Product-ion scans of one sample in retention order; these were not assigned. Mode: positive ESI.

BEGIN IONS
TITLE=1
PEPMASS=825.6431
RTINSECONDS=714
825.6432 100
283.2632 11
284.2670 5
821.6867 3
822.6950 3
309.2816 1
311.2956 1
285.2732 1
312.3016 1
823.6847 1
823.5359 1
END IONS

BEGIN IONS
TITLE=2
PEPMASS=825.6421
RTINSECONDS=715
825.6440 100
283.2618 9
284.2667 7
821.6874 5
822.6932 3
312.2993 1
309.2791 1
285.2711 1
311.2941 1
END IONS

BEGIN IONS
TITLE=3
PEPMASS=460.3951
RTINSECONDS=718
443.3765 100
460.4004 38
444.3774 25
457.4255 23
185.1313 15
213.1714 15
135.1109 14
191.1832 13
225.0426 12
159.1158 12
229.1984 12
440.3586 11
187.1475 10
81.0718 9
109.1006 9
183.1208 9
369.3477 9
121.0877 9
END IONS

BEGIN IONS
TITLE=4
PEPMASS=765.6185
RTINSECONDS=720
765.6216 100
175.1375 5
184.0772 3
170.0822 2
312.2964 2
566.5701 2
150.0895 2
297.2877 2
522.5226 2
748.7402 2
351.2313 2
395.3666 2
357.9042 2
708.5577 2
324.2727 2
495.4592 2
120.0808 2
243.1742 2
END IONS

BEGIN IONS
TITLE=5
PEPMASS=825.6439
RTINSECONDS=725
825.6433 100
283.2643 6
284.2648 4
822.6891 2
822.0217 1
821.6882 1
255.2341 1
256.2348 1
311.2893 1
569.3941 1
566.5455 1
247.9308 1
END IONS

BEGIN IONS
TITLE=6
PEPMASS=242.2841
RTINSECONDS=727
242.2851 100
85.1016 14
END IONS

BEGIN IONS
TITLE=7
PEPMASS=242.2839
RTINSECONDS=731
242.2839 100
184.8893 5
END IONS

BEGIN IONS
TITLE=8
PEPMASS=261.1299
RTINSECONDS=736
261.1264 100
259.1141 8
258.9564 6
256.1241 6
END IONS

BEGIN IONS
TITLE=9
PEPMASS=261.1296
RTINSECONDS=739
261.1309 100
225.8878 9
126.8372 5
END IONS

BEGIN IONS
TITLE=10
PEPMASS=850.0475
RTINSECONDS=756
807.9963 100
245.9389 19
809.0138 15
810.0016 12
675.9835 11
696.9752 10
431.9443 9
169.1337 8
246.9214 8
433.9422 7
460.9738 7
468.8600 7
511.0873 7
235.9817 6
564.9733 6
363.8599 6
467.1201 6
655.9719 6
END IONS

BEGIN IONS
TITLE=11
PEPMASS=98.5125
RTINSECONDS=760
87.0045 100
96.0095 73
86.0091 23
95.0091 13
78.0004 10
81.9997 9
END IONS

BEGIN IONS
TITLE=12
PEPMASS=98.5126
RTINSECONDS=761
96.0100 100
87.0049 39
86.0080 19
84.0062 11
90.9482 8
78.0000 7
87.0805 7
95.0108 7
88.9570 6
END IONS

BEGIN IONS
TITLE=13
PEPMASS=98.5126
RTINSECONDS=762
96.0103 100
87.0051 87
77.9982 18
97.0113 17
92.9493 8
88.0056 7
90.9475 5
95.0142 5
END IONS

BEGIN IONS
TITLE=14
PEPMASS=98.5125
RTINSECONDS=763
87.0051 100
96.0087 84
90.9483 16
86.0081 13
95.0130 12
88.0068 7
END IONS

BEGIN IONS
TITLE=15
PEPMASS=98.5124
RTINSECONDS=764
87.0050 100
96.0107 46
86.0075 25
88.0105 22
81.9385 14
95.0109 12
97.0102 11
90.9481 5
END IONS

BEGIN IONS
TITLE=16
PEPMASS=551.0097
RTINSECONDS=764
527.9949 100
115.9644 79
536.9985 68
95.0124 52
133.9708 46
245.9388 45
480.9897 44
321.9288 36
498.4738 31
117.9612 26
431.5016 26
247.9280 24
453.9453 22
246.9195 18
528.2189 18
537.5062 18
545.9633 17
538.4981 17
END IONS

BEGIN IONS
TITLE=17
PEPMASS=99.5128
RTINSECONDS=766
97.0107 100
96.0096 85
87.0052 75
88.0065 41
98.0087 20
90.9469 10
77.9988 5
97.9341 5
END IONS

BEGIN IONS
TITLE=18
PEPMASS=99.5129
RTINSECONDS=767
97.0098 100
96.0101 81
87.0047 65
88.0049 18
90.9476 8
87.1168 5
88.0249 4
END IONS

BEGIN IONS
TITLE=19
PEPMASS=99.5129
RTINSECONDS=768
96.0101 100
97.0106 83
87.0045 80
88.0064 23
98.0086 14
90.9481 11
92.9492 6
END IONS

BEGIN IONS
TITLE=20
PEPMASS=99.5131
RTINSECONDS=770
97.0106 100
87.0048 84
96.0100 69
88.0051 34
98.0077 21
78.9991 6
89.0013 6
90.9487 5
END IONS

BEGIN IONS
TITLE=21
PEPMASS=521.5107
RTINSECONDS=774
498.4924 100
507.4949 50
247.9310 23
442.7016 20
377.8086 19
142.9979 18
324.9334 18
390.7941 17
507.9937 17
185.9547 16
404.4847 16
279.3157 16
453.9514 15
220.9664 15
500.4961 15
451.0877 14
300.9244 14
453.9946 14
END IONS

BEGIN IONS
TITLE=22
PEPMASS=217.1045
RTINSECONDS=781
217.1030 100
151.9351 12
148.9911 8
150.9104 6
85.9428 6
156.9896 5
211.0086 5
132.9465 5
165.0426 5
92.9012 4
197.9103 4
165.9973 3
173.0758 2
84.9578 2
END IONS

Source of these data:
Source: Homo sapiens
Instrument: maXis
Material: feces (swab extract)
Extract: 90% ethanol
Study: AMG 500 09202016
Repository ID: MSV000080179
